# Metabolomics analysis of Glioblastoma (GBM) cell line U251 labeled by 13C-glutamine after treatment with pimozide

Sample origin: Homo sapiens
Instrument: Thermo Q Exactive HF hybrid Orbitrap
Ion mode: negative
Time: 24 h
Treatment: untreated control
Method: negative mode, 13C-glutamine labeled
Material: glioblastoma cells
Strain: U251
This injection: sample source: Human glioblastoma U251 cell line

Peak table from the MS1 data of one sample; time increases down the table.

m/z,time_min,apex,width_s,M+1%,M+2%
652.800,7.75,5.2e5,3,-,-
619.829,7.75,1.6e5,1,-,-
296.894,7.75,6.3e5,3,-,-
728.795,7.75,3.0e5,2,-,-
175.947,7.75,2.9e5,4,-,-
214.892,7.75,2.5e5,5,-,-
387.010,7.75,2.1e5,2,-,-
646.794,7.75,1.8e5,1,-,-
390.900,7.75,1.2e6,2,-,-
428.856,7.75,1.2e6,3,-,-
334.879,7.75,1.1e6,3,-,-
630.819,7.75,9.4e5,2,-,-
236.902,7.75,7.8e5,3,-,-
450.838,7.75,7.4e5,4,-,-
306.944,7.75,4.4e5,4,-,-
414.846,7.75,4.1e5,2,-,-
523.998,7.75,3.7e5,3,-,-
356.861,7.75,3.1e5,3,-,-
526.832,7.75,3.1e5,2,-,-
608.836,7.75,2.9e5,2,-,-
255.913,7.75,2.4e5,3,-,-
512.822,7.75,2.2e5,2,-,-
369.977,7.75,2.0e5,2,-,-
234.901,7.75,1.7e5,3,-,-
196.951,7.75,1.4e6,3,-,-
218.933,7.75,4.9e5,4,-,-
394.846,7.75,2.4e5,3,-,-
213.078,7.75,1.7e5,2,-,-
132.946,7.76,3.4e5,6,-,-
195.951,7.76,3.5e5,3,-,-
294.927,7.76,5.4e5,3,-,-
272.923,7.76,1.8e5,2,-,-
189.052,7.76,1.2e6,3,5,-
422.087,7.76,5.5e5,2,-,-
226.977,7.77,4.9e5,4,-,-
134.943,7.77,1.6e5,3,-,-
234.913,7.77,3.9e5,5,-,-
272.000,7.77,4.8e5,6,-,-
613.140,7.77,5.9e5,3,25,-
356.999,7.77,2.5e5,3,-,-
